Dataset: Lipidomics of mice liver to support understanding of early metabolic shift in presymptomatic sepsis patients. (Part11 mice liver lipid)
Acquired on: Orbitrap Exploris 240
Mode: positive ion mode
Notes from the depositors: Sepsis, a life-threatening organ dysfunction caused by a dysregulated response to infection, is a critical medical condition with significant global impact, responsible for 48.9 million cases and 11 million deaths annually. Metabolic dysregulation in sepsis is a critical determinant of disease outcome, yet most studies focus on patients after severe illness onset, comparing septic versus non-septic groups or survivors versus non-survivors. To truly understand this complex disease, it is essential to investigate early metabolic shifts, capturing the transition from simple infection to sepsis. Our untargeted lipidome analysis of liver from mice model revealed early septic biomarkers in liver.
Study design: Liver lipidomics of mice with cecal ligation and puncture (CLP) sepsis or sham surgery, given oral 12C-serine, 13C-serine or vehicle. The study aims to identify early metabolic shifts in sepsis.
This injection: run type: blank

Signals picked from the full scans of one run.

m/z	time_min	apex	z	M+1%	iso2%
739.549	13.20	4.1e5	-	-	-
765.188	13.20	3.8e5	-	-	-
767.189	13.20	3.7e5	-	-	-
881.258	13.20	3.6e5	-	-	-
759.685	13.20	3.4e5	-	-	-
1067.790	13.20	3.4e5	-	-	-
785.327	13.20	3.4e5	-	-	-
881.057	13.20	3.2e5	-	-	-
1096.561	13.20	3.2e5	2	80	-
753.056	13.20	3.1e5	-	-	-
734.544	13.20	3.0e5	-	-	-
766.941	13.20	2.9e5	-	-	-
793.082	13.20	2.8e5	-	-	-
897.665	13.20	2.8e5	-	-	-
738.374	13.20	2.6e5	-	-	-
721.535	13.20	2.5e5	-	-	-
733.873	13.20	2.3e5	-	-	-
837.289	13.20	2.3e5	-	-	-
556.442	13.20	2.3e5	-	-	-
806.255	13.20	2.2e5	-	-	-
798.920	13.20	2.2e5	-	-	-
740.881	13.20	2.1e5	-	-	-
719.033	13.20	2.1e5	-	-	-
723.532	13.21	7.1e5	-	-	-
770.567	13.21	4.7e5	-	-	-
818.599	13.21	3.7e5	-	-	-
570.458	13.21	3.3e5	-	-	-
800.212	13.21	3.2e5	-	-	-
760.226	13.21	3.1e5	3	87	-
893.660	13.21	3.0e5	-	-	-
778.196	13.21	3.0e5	-	-	-
878.645	13.21	2.9e5	-	-	-
829.232	13.21	2.9e5	-	-	-
361.366	13.21	2.4e5	-	-	-
882.646	13.21	2.4e5	-	-	-
745.051	13.21	2.2e5	-	-	-
812.598	13.22	5.8e5	1	64	-
745.548	13.22	5.5e5	-	-	-
624.236	13.22	5.5e5	-	-	-
796.585	13.22	5.1e5	-	-	-
794.459	13.22	5.1e5	-	-	-
794.584	13.22	4.9e5	-	-	-
1111.323	13.22	4.6e5	-	-	-
787.328	13.22	4.4e5	-	-	-
762.562	13.22	4.2e5	-	-	-
820.603	13.22	4.0e5	-	-	-
811.098	13.22	4.0e5	-	-	-
701.524	13.22	3.9e5	3	67	-
738.044	13.22	3.9e5	-	-	-
799.838	13.22	3.7e5	-	-	-
780.073	13.22	3.7e5	-	-	-
812.845	13.22	3.6e5	-	-	-
1111.573	13.22	3.6e5	-	-	-
768.693	13.22	3.4e5	-	-	-
761.684	13.22	3.3e5	-	-	-
791.081	13.22	3.3e5	-	-	-
761.810	13.22	3.1e5	-	-	-
864.639	13.22	2.9e5	-	-	-
512.416	13.22	2.9e5	-	-	-
785.454	13.22	2.9e5	-	-	-
844.618	13.22	2.8e5	-	-	-
869.141	13.22	2.7e5	-	-	-
748.808	13.22	2.5e5	-	-	-
817.275	13.22	2.4e5	-	-	-
533.280	13.22	2.4e5	-	-	-
1043.270	13.22	2.2e5	-	-	-
756.560	13.23	6.8e5	1	54	53
787.078	13.23	6.4e5	2	59	-
752.558	13.23	6.4e5	-	-	-
834.616	13.23	5.5e5	-	-	-
825.606	13.23	5.3e5	-	-	-
794.333	13.23	5.0e5	-	-	-
769.066	13.23	4.9e5	-	-	-
794.211	13.23	4.7e5	-	-	-
778.580	13.23	4.4e5	3	116	-
800.088	13.23	4.3e5	-	-	-
807.218	13.23	4.1e5	-	-	-
755.555	13.23	4.0e5	2	69	-
714.526	13.23	4.0e5	-	-	-
758.058	13.23	4.0e5	2	90	-
782.076	13.23	3.9e5	-	-	-
781.700	13.23	3.9e5	-	-	-
438.379	13.23	3.8e5	-	-	-
788.831	13.23	3.8e5	-	-	-
625.238	13.23	3.7e5	-	-	-
992.738	13.23	3.7e5	-	-	-
747.221	13.23	3.5e5	3	102	-
764.896	13.23	3.5e5	-	-	-
765.438	13.23	3.4e5	-	-	-
805.343	13.23	3.3e5	-	-	-
768.941	13.23	2.8e5	-	-	-
892.866	13.23	2.7e5	-	-	-
1024.260	13.23	2.4e5	-	-	-
743.548	13.24	6.6e5	-	-	-
819.978	13.24	5.9e5	-	-	-
781.451	13.24	5.1e5	-	-	-
919.673	13.24	4.9e5	-	-	-
787.204	13.24	4.9e5	-	-	-
904.273	13.24	4.9e5	-	-	-
796.210	13.24	4.9e5	-	-	-
720.872	13.24	4.4e5	-	-	-
892.662	13.24	4.3e5	-	-	-
724.535	13.24	4.3e5	-	-	-
814.348	13.24	4.1e5	-	-	-
795.961	13.24	4.1e5	-	-	-
793.916	13.24	3.8e5	-	-	-
810.971	13.24	3.7e5	-	-	-
840.120	13.24	3.5e5	-	-	-
719.535	13.24	3.4e5	-	-	-
776.321	13.24	3.3e5	-	-	-
801.340	13.24	3.2e5	2	87	-
1009.748	13.24	3.1e5	-	-	-
807.593	13.24	3.0e5	-	-	-
803.713	13.24	2.6e5	-	-	-
963.702	13.24	2.6e5	-	-	-
775.947	13.24	2.6e5	-	-	-
858.246	13.24	2.5e5	-	-	-
807.463	13.24	2.4e5	-	-	-
849.121	13.24	2.2e5	-	-	-
761.561	13.25	7.4e5	-	-	-
774.569	13.25	7.3e5	-	-	-
796.085	13.25	5.6e5	-	-	-
821.727	13.25	5.4e5	-	-	-
798.087	13.25	5.1e5	-	-	-
1140.342	13.25	4.8e5	-	-	-
805.592	13.25	4.8e5	-	-	-
839.865	13.25	4.6e5	-	-	-
808.845	13.25	4.4e5	-	-	-
814.475	13.25	4.4e5	-	-	-
747.058	13.25	4.3e5	-	-	-
839.740	13.25	4.1e5	-	-	-
783.203	13.25	4.1e5	2	95	-
750.219	13.25	4.1e5	3	139	-
809.093	13.25	4.1e5	-	-	-
829.108	13.25	4.0e5	-	-	-
904.473	13.25	4.0e5	-	-	-
741.549	13.25	4.0e5	-	-	-
828.983	13.25	3.9e5	-	-	-
783.327	13.25	3.7e5	-	-	-
776.195	13.25	3.6e5	-	-	-
774.195	13.25	3.6e5	-	-	-
770.693	13.25	3.5e5	-	-	-
837.618	13.25	3.5e5	2	129	-
750.110	13.25	3.4e5	-	-	-
777.947	13.25	3.4e5	-	-	-
907.668	13.25	3.2e5	-	-	-
836.955	13.25	3.2e5	-	-	-
893.067	13.25	2.8e5	-	-	-
1125.580	13.25	2.7e5	2	105	-
757.934	13.25	2.7e5	-	-	-
220.935	13.25	2.4e5	-	-	-
584.473	13.25	2.3e5	-	-	-
756.446	13.27	5.3e5	-	-	-
779.241	13.27	5.3e5	-	-	-
767.898	13.27	5.0e5	-	-	-
816.100	13.27	5.0e5	-	-	-
779.699	13.27	4.7e5	-	-	-
843.370	13.27	4.6e5	-	-	-
783.454	13.27	4.5e5	-	-	-
763.438	13.27	4.5e5	-	-	-
861.631	13.27	4.5e5	-	-	-
756.896	13.27	4.4e5	-	-	-
825.356	13.27	4.3e5	-	-	-
816.346	13.27	4.1e5	-	-	-
785.203	13.27	4.0e5	-	-	-
768.816	13.27	3.9e5	-	-	-
766.452	13.27	3.6e5	-	-	-
823.106	13.27	3.6e5	-	-	-
916.085	13.27	3.4e5	-	-	-
738.767	13.27	3.4e5	-	-	-
835.990	13.27	3.2e5	-	-	-
744.995	13.27	3.1e5	-	-	-
790.957	13.27	3.0e5	-	-	-
1140.094	13.27	2.9e5	2	132	-
770.942	13.27	2.9e5	-	-	-
1068.043	13.27	2.5e5	-	-	-
722.528	13.28	1.1e6	-	-	-
790.583	13.28	8.8e5	-	-	-
817.604	13.28	6.9e5	2	80	-
830.609	13.28	6.8e5	-	-	-
758.224	13.28	6.5e5	1	38	-
790.704	13.28	6.5e5	-	-	-
776.075	13.28	5.8e5	-	-	-
751.556	13.28	5.7e5	-	-	-
830.734	13.28	5.7e5	-	-	-
810.473	13.28	5.5e5	-	-	-
746.887	13.28	5.3e5	-	-	-
785.464	13.28	5.3e5	-	-	-
792.086	13.28	5.0e5	2	126	-
732.542	13.28	5.0e5	-	-	-
730.539	13.28	5.0e5	-	-	-
828.734	13.28	4.9e5	-	-	-
763.117	13.28	4.8e5	-	-	-
735.542	13.28	4.8e5	-	-	-
796.335	13.28	4.7e5	-	-	-
727.540	13.28	4.7e5	-	-	-
792.334	13.28	4.5e5	-	-	-
779.127	13.28	4.4e5	-	-	-
797.714	13.28	4.3e5	-	-	-
817.851	13.28	4.2e5	-	-	-
787.466	13.28	4.2e5	-	-	-
915.678	13.28	4.1e5	-	-	-
764.779	13.28	4.1e5	-	-	-
740.217	13.28	4.1e5	-	-	-
763.006	13.28	4.0e5	-	-	-
915.881	13.28	3.9e5	-	-	-
751.665	13.28	3.9e5	-	-	-
751.887	13.28	3.8e5	-	-	-
785.078	13.28	3.6e5	-	-	-
812.222	13.28	3.6e5	-	-	-
745.435	13.28	3.5e5	-	-	-
817.978	13.28	3.5e5	-	-	-
777.832	13.28	3.5e5	-	-	-
772.069	13.28	3.4e5	-	-	-
834.487	13.28	3.2e5	-	-	-
758.445	13.28	3.1e5	-	-	-
496.421	13.28	2.9e5	-	-	-
775.908	13.29	7.4e5	-	-	-
792.460	13.29	7.3e5	-	-	-
767.787	13.29	6.4e5	-	-	-
821.605	13.29	6.4e5	-	-	-
764.674	13.29	6.3e5	-	-	-
810.597	13.29	6.2e5	-	-	-
850.626	13.29	6.2e5	-	-	-
810.722	13.29	6.1e5	-	-	-
819.726	13.29	6.1e5	-	-	-
781.577	13.29	6.0e5	-	-	-
823.606	13.29	5.9e5	-	-	-
807.094	13.29	5.9e5	-	-	-
836.238	13.29	5.4e5	-	-	-
785.916	13.29	5.2e5	-	-	-
798.476	13.29	5.2e5	-	-	-
812.472	13.29	4.9e5	-	-	-
769.346	13.29	4.9e5	3	80	-
830.487	13.29	4.9e5	-	-	-
821.478	13.29	4.6e5	-	-	-
826.608	13.29	4.5e5	2	157	-
772.449	13.29	4.5e5	3	77	-
852.501	13.29	4.5e5	-	-	-
817.724	13.29	4.5e5	2	103	-
803.703	13.29	4.3e5	-	-	-
803.339	13.29	4.3e5	-	-	-
768.009	13.29	4.3e5	-	-	-
832.485	13.29	4.3e5	-	-	-
843.244	13.29	4.3e5	-	-	-
854.251	13.29	4.2e5	-	-	-
856.128	13.29	4.1e5	-	-	-
841.742	13.29	3.9e5	-	-	-
843.493	13.29	3.9e5	-	-	-
766.410	13.29	3.8e5	-	-	-
896.658	13.29	3.7e5	-	-	-
745.216	13.29	3.6e5	-	-	-
863.138	13.29	3.6e5	2	128	-
823.729	13.29	3.4e5	-	-	-
853.632	13.29	3.3e5	2	154	-
1140.841	13.29	3.2e5	-	-	-
854.377	13.29	3.1e5	-	-	-
916.285	13.29	3.1e5	-	-	-
777.696	13.29	3.1e5	-	-	-
799.340	13.29	2.9e5	-	-	-
751.445	13.29	2.8e5	3	155	-
965.714	13.29	2.6e5	-	-	-
708.512	13.30	1.7e6	1	54	-
783.910	13.30	9.6e5	-	-	-
766.234	13.30	7.9e5	3	78	-
799.590	13.30	7.9e5	1	50	93
764.568	13.30	7.8e5	2	75	-
798.589	13.30	7.7e5	-	-	-
785.580	13.30	7.5e5	1	51	-
772.568	13.30	7.5e5	-	-	-
764.454	13.30	7.1e5	-	-	-
755.001	13.30	7.0e5	-	-	-
797.836	13.30	6.8e5	-	-	-
753.331	13.30	6.5e5	-	-	-
828.858	13.30	6.4e5	-	-	-
770.901	13.30	6.4e5	3	77	-
812.348	13.30	6.2e5	-	-	-
927.689	13.30	6.1e5	-	-	-
759.671	13.30	6.1e5	-	-	-
795.255	13.30	5.8e5	3	113	-
774.072	13.30	5.8e5	-	-	-
780.684	13.30	5.6e5	-	-	-
815.976	13.30	5.5e5	2	92	-
782.244	13.30	5.5e5	3	130	-
837.991	13.30	5.4e5	-	-	-
799.962	13.30	5.3e5	-	-	-
799.713	13.30	5.3e5	-	-	-
803.215	13.30	5.3e5	-	-	-
780.797	13.30	5.2e5	-	-	-
762.895	13.30	5.2e5	3	95	-
754.890	13.30	5.2e5	-	-	-
793.584	13.30	5.1e5	2	105	-
788.913	13.30	5.1e5	-	-	-
801.713	13.30	5.1e5	-	-	-
825.232	13.30	5.1e5	-	-	-
785.690	13.30	5.0e5	-	-	-
774.237	13.30	5.0e5	-	-	-
795.709	13.30	5.0e5	-	-	-
798.697	13.30	4.9e5	-	-	-
816.224	13.30	4.9e5	-	-	-
890.653	13.30	4.9e5	-	-	-
777.238	13.30	4.9e5	3	166	-
779.452	13.30	4.8e5	-	-	-
824.982	13.30	4.7e5	-	-	-
859.630	13.30	4.7e5	-	-	-
758.003	13.30	4.6e5	-	-	-
789.023	13.30	4.6e5	-	-	-
852.376	13.30	4.6e5	-	-	-
770.680	13.30	4.6e5	3	143	-
1154.852	13.30	4.5e5	-	-	-
808.969	13.30	4.5e5	-	-	-
850.499	13.30	4.5e5	-	-	-
857.755	13.30	4.4e5	-	-	-
786.829	13.30	4.4e5	-	-	-
795.363	13.30	4.4e5	-	-	-
868.640	13.30	4.3e5	-	-	-
845.120	13.30	4.3e5	-	-	-
847.122	13.30	4.3e5	-	-	-
786.955	13.30	4.3e5	-	-	-
759.780	13.30	4.3e5	-	-	-
787.024	13.30	4.3e5	-	-	-
939.500	13.30	4.2e5	-	-	-
804.969	13.30	4.1e5	-	-	-
837.867	13.30	4.1e5	-	-	-
832.362	13.30	4.1e5	-	-	-
776.242	13.30	4.0e5	-	-	-
779.354	13.30	3.9e5	-	-	-
749.553	13.30	3.9e5	3	87	-
844.997	13.30	3.8e5	-	-	-
797.964	13.30	3.8e5	-	-	-
740.324	13.30	3.8e5	-	-	-
781.020	13.30	3.5e5	-	-	-
846.868	13.30	3.4e5	-	-	-
1169.366	13.30	3.3e5	-	-	-
775.793	13.30	3.3e5	3	120	-
881.650	13.30	3.3e5	-	-	-
769.234	13.30	3.2e5	3	219	-
938.897	13.30	3.1e5	-	-	-
741.880	13.30	3.0e5	-	-	-
717.867	13.30	3.0e5	-	-	-
868.763	13.30	3.0e5	-	-	-
898.660	13.30	2.9e5	-	-	-
824.860	13.30	2.9e5	-	-	-
738.549	13.31	1.2e6	-	-	-
788.582	13.31	8.3e5	-	-	-
759.564	13.31	7.5e5	3	73	-
779.574	13.31	6.7e5	-	-	-
748.442	13.31	6.5e5	-	-	-
787.246	13.31	6.0e5	-	-	-
784.131	13.31	6.0e5	-	-	-
811.598	13.31	5.9e5	-	-	-
782.355	13.31	5.8e5	-	-	-
795.472	13.31	4.9e5	-	-	-
834.117	13.31	4.9e5	-	-	-
843.119	13.31	4.9e5	-	-	-
749.999	13.31	4.8e5	-	-	-
814.222	13.31	4.7e5	2	84	-
811.485	13.31	4.7e5	-	-	-
826.859	13.31	4.6e5	-	-	-
832.114	13.31	4.6e5	2	158	-
814.099	13.31	4.6e5	2	115	-
806.848	13.31	4.6e5	-	-	-
769.455	13.31	4.5e5	-	-	-
826.734	13.31	4.5e5	2	81	-
743.436	13.31	4.4e5	-	-	-
834.237	13.31	4.4e5	-	-	-
939.098	13.31	4.3e5	-	-	-
867.010	13.31	4.2e5	-	-	-
806.707	13.31	4.2e5	-	-	-
839.494	13.31	4.2e5	-	-	-
754.058	13.31	4.2e5	2	128	-
805.148	13.31	4.2e5	-	-	-
848.746	13.31	4.2e5	-	-	-
821.355	13.31	4.1e5	-	-	-
758.115	13.31	3.9e5	-	-	-
733.542	13.31	3.8e5	-	-	-
808.261	13.31	3.7e5	3	166	-
812.721	13.31	3.7e5	-	-	-
783.079	13.31	3.7e5	2	104	-
753.221	13.31	3.6e5	3	145	-
822.822	13.31	3.5e5	-	-	-
817.934	13.31	3.5e5	-	-	-
805.033	13.31	3.5e5	-	-	-
770.788	13.31	3.4e5	3	139	-
799.464	13.31	3.4e5	-	-	-
748.332	13.31	3.4e5	-	-	-
823.479	13.31	3.3e5	-	-	-
927.489	13.31	3.3e5	-	-	-
837.740	13.31	3.3e5	-	-	-
792.251	13.31	3.2e5	-	-	-
766.009	13.31	3.2e5	3	142	-
847.245	13.31	3.2e5	-	-	-
927.291	13.31	3.1e5	-	-	-
801.810	13.31	3.1e5	-	-	-
773.946	13.31	2.9e5	-	-	-
850.379	13.31	2.9e5	-	-	-
737.101	13.31	2.8e5	-	-	-
1169.112	13.31	2.8e5	2	150	-
832.237	13.31	2.8e5	-	-	-
1082.802	13.31	2.5e5	-	-	-
